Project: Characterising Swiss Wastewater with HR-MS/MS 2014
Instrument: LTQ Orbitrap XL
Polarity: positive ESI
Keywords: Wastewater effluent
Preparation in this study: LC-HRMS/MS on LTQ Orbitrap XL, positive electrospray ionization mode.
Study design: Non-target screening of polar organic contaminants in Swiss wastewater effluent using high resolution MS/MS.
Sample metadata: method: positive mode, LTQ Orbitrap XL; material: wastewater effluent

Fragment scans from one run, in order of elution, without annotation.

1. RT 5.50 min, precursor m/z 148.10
132.82   943,
132.00   269,
121.97   61,
117.97   105,
107.91   122,
106.97   458,
105.03   999,
78.93   123

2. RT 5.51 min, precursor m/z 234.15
216.96   621,
215.94   999,
206.00   290,
205.07   47,
201.93   116,
191.94   83,
189.06   66,
187.97   292,
176.13   163,
174.96   146,
159.94   244,
159.09   44,
149.06   140,
148.04   341,
147.01   85,
146.06   195,
145.05   73,
125.05   77,
119.86   44,
119.01   49,
90.99   50

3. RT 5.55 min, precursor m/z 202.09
187.19   146,
186.11   121,
185.03   392,
184.01   503,
174.05   159,
173.05   75,
172.04   147,
170.03   74,
160.05   165,
155.09   56,
145.88   999,
141.99   790,
131.91   118,
123.95   163,
102.06   117

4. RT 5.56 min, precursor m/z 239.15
221.92   109,
220.95   467,
209.21   47,
206.87   256,
196.10   62,
194.98   451,
181.96   999,
181.37   48,
179.09   58,
170.92   130,
141.03   48,
126.97   48,
71.97   82

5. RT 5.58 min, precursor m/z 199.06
183.81   132,
182.04   417,
180.97   999,
170.99   342,
166.86   632,
166.09   86,
164.09   57,
163.56   63,
163.05   71,
156.12   151,
153.03   142,
141.99   60,
141.09   300,
139.98   85,
139.02   269,
135.01   370,
127.89   181,
123.94   83,
121.05   157,
115.13   54,
74.12   86,
71.92   765

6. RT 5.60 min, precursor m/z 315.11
297.95   90,
250.06   999,
248.98   166,
218.89   328,
217.89   262,
160.85   325,
159.89   384,
156.90   539,
155.93   375,
112.89   80,
111.97   107

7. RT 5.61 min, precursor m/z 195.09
177.94   173,
176.92   899,
167.07   57,
162.86   279,
137.88   999,
134.97   43,
132.96   126,
109.82   47,
89.02   68

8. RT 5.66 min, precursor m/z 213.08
195.92   254,
194.98   999,
185.18   77,
180.94   482,
177.18   54,
171.08   158,
170.01   52,
169.03   51,
167.03   90,
128.15   45,
87.94   103,
85.99   44,
84.94   68,
71.95   292

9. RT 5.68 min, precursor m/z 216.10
198.97   872,
197.95   279,
188.04   50,
180.88   46,
173.92   999,
173.24   43,
170.96   59,
152.10   80,
138.00   47

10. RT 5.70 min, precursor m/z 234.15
219.14   65,
216.93   999,
215.94   593,
206.08   292,
205.26   62,
201.98   118,
192.09   76,
188.95   50,
188.01   198,
177.97   51,
177.11   62,
175.93   225,
174.94   263,
160.05   287,
148.97   53,
147.92   466,
146.07   254,
145.07   66,
119.88   113,
119.03   55,
90.96   49

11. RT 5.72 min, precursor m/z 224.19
211.01   49,
209.10   559,
208.03   292,
197.07   71,
194.08   64,
191.00   48,
183.99   718,
169.96   999,
169.01   44,
156.22   63,
141.96   97,
124.02   179,
84.95   56

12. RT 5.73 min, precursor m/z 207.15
189.93   225,
188.94   999,
179.13   41,
174.95   222,
164.85   196,
161.04   91,
150.95   734,
146.90   127,
145.04   195,
132.94   286,
130.87   347,
106.96   42,
88.88   193,
73.03   201,
71.85   320

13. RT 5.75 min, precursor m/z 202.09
184.93   577,
184.05   350,
173.98   114,
169.74   49,
167.04   286,
145.88   999,
131.93   96,
124.06   140,
117.89   245,
113.95   103,
101.87   48

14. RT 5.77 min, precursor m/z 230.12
212.96   200,
212.02   255,
202.03   41,
197.95   42,
187.98   71,
186.97   41,
173.88   999,
156.05   62,
85.99   47

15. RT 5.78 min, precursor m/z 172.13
154.89   999,
154.03   328,
144.11   69,
139.88   339,
136.89   84,
127.91   231,
126.91   77,
126.05   136,
89.99   86,
88.97   197,
71.98   94

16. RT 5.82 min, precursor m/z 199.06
181.95   264,
180.98   860,
171.04   279,
166.84   925,
166.27   165,
163.03   67,
161.93   99,
155.94   464,
154.91   79,
154.02   315,
152.91   189,
142.99   112,
140.96   172,
140.07   253,
138.89   190,
134.90   437,
127.88   294,
101.01   127,
96.85   117,
86.91   144,
74.01   128,
71.86   999

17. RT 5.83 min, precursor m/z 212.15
194.94   306,
193.98   309,
180.08   220,
177.01   107,
170.03   999,
167.10   132,
162.92   204,
156.01   63

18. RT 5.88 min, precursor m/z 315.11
307.66   110,
298.90   499,
298.05   999,
288.24   200,
286.11   86,
281.05   140,
273.27   66,
270.07   89,
256.02   64,
250.03   797,
248.97   160,
244.19   66,
219.02   370,
217.99   210,
216.18   412,
176.00   79,
160.92   220,
159.97   347,
157.05   358,
155.97   216,
122.88   68,
102.02   93

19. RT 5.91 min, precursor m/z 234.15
216.98   410,
215.98   999,
214.08   56,
206.05   176,
201.99   71,
188.05   183,
175.08   207,
174.00   62,
160.08   125,
147.92   174,
145.95   119

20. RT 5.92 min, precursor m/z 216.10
201.19   68,
199.01   593,
198.06   286,
188.05   166,
187.00   100,
173.85   999,
173.15   41,
170.77   71,
160.02   406,
155.88   48,
145.16   82,
132.87   79

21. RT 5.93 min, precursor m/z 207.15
189.94   168,
188.91   999,
174.96   137,
164.98   189,
160.97   204,
151.00   546,
149.03   64,
146.95   89,
145.00   165,
136.07   45,
132.93   247,
88.85   193,
71.86   94

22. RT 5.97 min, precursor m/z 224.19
211.03   105,
209.04   235,
207.92   122,
198.08   51,
194.00   55,
184.05   996,
183.50   47,
179.92   265,
169.89   999,
141.99   90

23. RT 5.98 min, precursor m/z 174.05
158.99   176,
156.99   130,
145.99   137,
144.97   122,
141.97   160,
137.95   66,
131.96   999,
130.88   41,
129.08   68,
118.08   128

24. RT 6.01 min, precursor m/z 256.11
238.94   999,
237.94   59,
223.92   113,
211.94   482

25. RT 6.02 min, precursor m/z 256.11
224.08   42,
212.10   567,
184.11   299,
182.09   999,
181.09   141

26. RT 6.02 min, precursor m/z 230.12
213.06   156,
212.00   253,
203.05   95,
201.92   71,
198.18   82,
188.98   53,
188.02   68,
183.97   42,
173.90   775,
132.79   999

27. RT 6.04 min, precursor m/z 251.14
243.60   52,
237.15   56,
234.97   999,
234.06   684,
224.02   71,
221.89   88,
219.84   209,
217.00   145,
210.09   82,
209.14   152,
207.02   226,
206.18   42,
190.07   88,
182.12   68,
175.93   61,
168.14   109,
167.62   53,
166.19   41,
153.94   86,
141.97   94,
135.03   57,
113.25   42

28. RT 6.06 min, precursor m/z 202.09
184.95   335,
184.07   350,
174.89   129,
174.03   81,
169.77   69,
145.88   999,
124.04   141,
101.98   50

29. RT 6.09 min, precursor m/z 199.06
189.97   51,
182.03   119,
181.09   999,
170.97   161,
166.97   447,
166.06   301,
163.11   139,
156.03   148,
154.04   124,
153.07   109,
151.89   77,
146.08   101,
141.85   85,
140.99   71,
139.02   186,
135.94   51,
135.01   235,
128.03   193,
126.14   61,
125.04   83,
111.01   69,
71.94   799

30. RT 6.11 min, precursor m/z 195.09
178.10   41,
176.91   362,
167.13   69,
162.91   187,
148.88   93,
137.92   999,
135.01   40,
133.08   43,
120.89   69

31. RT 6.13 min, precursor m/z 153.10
135.88   190,
135.05   999,
124.93   847,
120.99   875,
109.00   58,
95.97   140,
94.83   51,
83.93   553,
82.00   54,
79.00   70

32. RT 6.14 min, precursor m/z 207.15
189.93   394,
188.91   683,
178.81   154,
177.08   82,
174.78   221,
172.33   43,
165.06   324,
162.95   159,
160.90   999,
151.03   834,
148.99   224,
146.91   159,
145.06   253,
132.99   493,
122.97   41,
106.94   297,
90.97   57,
89.02   248,
71.97   358

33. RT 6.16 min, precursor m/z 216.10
198.94   577,
197.98   310,
189.05   999,
187.95   380,
187.03   53,
173.94   884,
171.99   79,
171.05   185,
144.95   41,
138.02   46,
132.99   665,
130.96   42,
116.96   42,
107.06   60

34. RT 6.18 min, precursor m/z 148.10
132.98   299,
132.00   119,
122.78   51,
117.71   62,
114.70   43,
107.02   999,
76.76   82

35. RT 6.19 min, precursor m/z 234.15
216.90   300,
215.97   999,
205.96   288,
205.06   67,
202.08   60,
198.88   49,
192.05   51,
188.93   114,
187.89   223,
176.12   98,
175.07   109,
174.02   42,
160.02   130,
147.96   272,
145.99   154,
145.14   64,
135.09   69,
119.88   64

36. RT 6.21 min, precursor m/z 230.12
212.99   499,
211.99   231,
202.93   66,
201.96   283,
201.20   42,
188.02   107,
173.90   976,
146.00   52,
145.01   83,
132.93   999

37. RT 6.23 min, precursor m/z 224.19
208.96   143,
207.97   209,
197.95   61,
194.03   92,
184.08   788,
183.55   61,
182.92   42,
179.98   81,
170.00   999,
156.07   48,
141.90   158,
120.98   43

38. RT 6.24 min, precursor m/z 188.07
173.03   72,
171.02   280,
170.01   657,
159.97   208,
156.06   44,
153.09   328,
145.89   999,
132.07   152,
127.50   45

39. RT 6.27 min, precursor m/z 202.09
185.02   323,
184.03   420,
173.93   219,
169.88   310,
159.92   67,
145.94   999,
131.85   89,
124.06   71

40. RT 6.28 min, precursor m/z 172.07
154.92   999,
153.96   180,
139.93   209,
127.92   125,
126.96   46,
126.00   104,
90.05   106,
89.02   169,
71.92   61

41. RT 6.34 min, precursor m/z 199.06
184.00   41,
181.77   83,
181.02   645,
170.84   304,
168.78   64,
166.97   500,
157.02   151,
152.07   45,
142.78   82,
141.13   44,
140.05   107,
138.84   45,
135.00   241,
127.96   240,
113.04   49,
108.93   58,
97.05   49,
82.76   51,
71.87   999

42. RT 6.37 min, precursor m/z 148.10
132.88   437,
106.89   999,
78.89   329

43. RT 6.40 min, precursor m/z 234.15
224.63   44,
217.09   414,
215.96   999,
206.05   217,
204.19   42,
202.02   171,
192.09   59,
187.95   118,
176.05   47,
174.94   155,
174.10   41,
164.09   47,
160.09   117,
148.03   218,
146.03   123

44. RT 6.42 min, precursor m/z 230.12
212.94   305,
211.98   266,
202.18   271,
198.05   51,
187.98   285,
187.01   45,
183.97   42,
173.91   999,
146.92   261,
145.98   64,
144.91   100,
132.86   97

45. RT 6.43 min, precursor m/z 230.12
174.05   143,
152.74   51,
147.04   999,
137.44   53,
119.05   141,
116.53   43,
114.36   40,
108.08   46,
85.98   42,
79.65   42,
76.75   42

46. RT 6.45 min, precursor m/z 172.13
154.94   999,
153.94   145,
143.98   82,
139.82   239,
127.94   140,
126.08   72,
90.00   100,
88.90   241

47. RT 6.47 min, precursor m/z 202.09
184.86   380,
184.06   238,
174.08   114,
169.92   655,
145.89   999,
132.00   58,
123.89   159,
101.98   50

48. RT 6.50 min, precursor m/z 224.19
217.12   69,
208.99   290,
208.00   127,
198.04   95,
194.08   57,
190.93   52,
183.97   738,
181.02   54,
180.00   111,
169.94   999,
163.06   59,
141.89   216,
131.85   44,
122.02   171

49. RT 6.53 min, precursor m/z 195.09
176.88   643,
162.90   999,
137.89   212

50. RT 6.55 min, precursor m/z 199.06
182.00   144,
181.07   999,
170.96   122,
166.92   691,
163.97   59,
163.10   75,
154.96   42,
152.17   90,
150.16   81,
143.02   128,
140.84   195,
140.17   74,
138.97   55,
134.86   175,
128.00   214,
126.03   46,
124.91   48,
117.09   108,
114.93   44,
84.91   46,
73.95   63,
71.83   820

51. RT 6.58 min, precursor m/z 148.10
133.03   85,
131.91   999,
122.96   462,
121.97   99,
106.90   203,
105.03   202

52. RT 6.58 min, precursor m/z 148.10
133.08   48,
123.08   58,
122.10   51,
117.06   86,
107.07   999,
106.06   260,
105.07   300,
103.05   69

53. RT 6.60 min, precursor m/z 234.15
219.13   53,
217.00   999,
215.93   775,
205.93   441,
201.96   120,
192.04   56,
189.99   99,
189.01   70,
187.95   391,
186.03   906,
176.03   199,
174.86   93,
174.01   80,
159.97   274,
149.94   201,
147.95   386,
145.99   187,
135.01   65,
133.95   121,
121.89   145,
119.85   79,
119.01   78

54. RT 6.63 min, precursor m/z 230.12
214.97   51,
212.97   596,
212.08   297,
202.93   287,
202.02   161,
197.97   47,
194.07   43,
187.95   734,
187.05   79,
185.94   66,
184.06   48,
173.92   999,
173.01   84,
170.94   41,
169.91   83,
166.02   103,
161.96   42,
146.80   393,
146.01   40,
144.99   78,
97.90   58

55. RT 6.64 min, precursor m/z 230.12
230.15   51,
222.02   51,
190.38   50,
181.15   45,
180.91   44,
174.05   140,
168.94   41,
162.72   41,
147.06   149,
147.04   999,
145.24   47,
123.44   49,
121.50   46,
119.05   189,
93.72   42,
93.70   45,
93.41   42,
73.50   41,
67.23   43,
59.60   44,
59.24   45,
53.35   43

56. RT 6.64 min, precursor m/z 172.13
154.94   737,
153.94   999,
143.91   82,
139.97   187,
136.95   80,
128.09   73,
125.93   60,
109.00   115,
89.94   90,
89.03   138,
85.89   468,
84.92   346,
66.88   54

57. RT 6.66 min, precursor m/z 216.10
199.05   147,
198.01   379,
188.94   48,
173.91   184,
99.93   999,
86.89   76

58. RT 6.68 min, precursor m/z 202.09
184.92   628,
183.92   231,
173.85   166,
169.94   205,
166.89   136,
159.89   44,
145.83   999,
131.91   104,
123.95   201,
104.89   50

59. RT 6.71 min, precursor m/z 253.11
238.13   47,
235.98   250,
234.87   999,
225.01   124,
220.96   66,
210.11   93,
206.97   101,
196.98   323,
179.04   57,
171.05   196,
141.07   132,
86.03   64

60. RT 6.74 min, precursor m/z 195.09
176.95   999,
167.13   68,
162.91   713,
137.89   566,
120.93   51
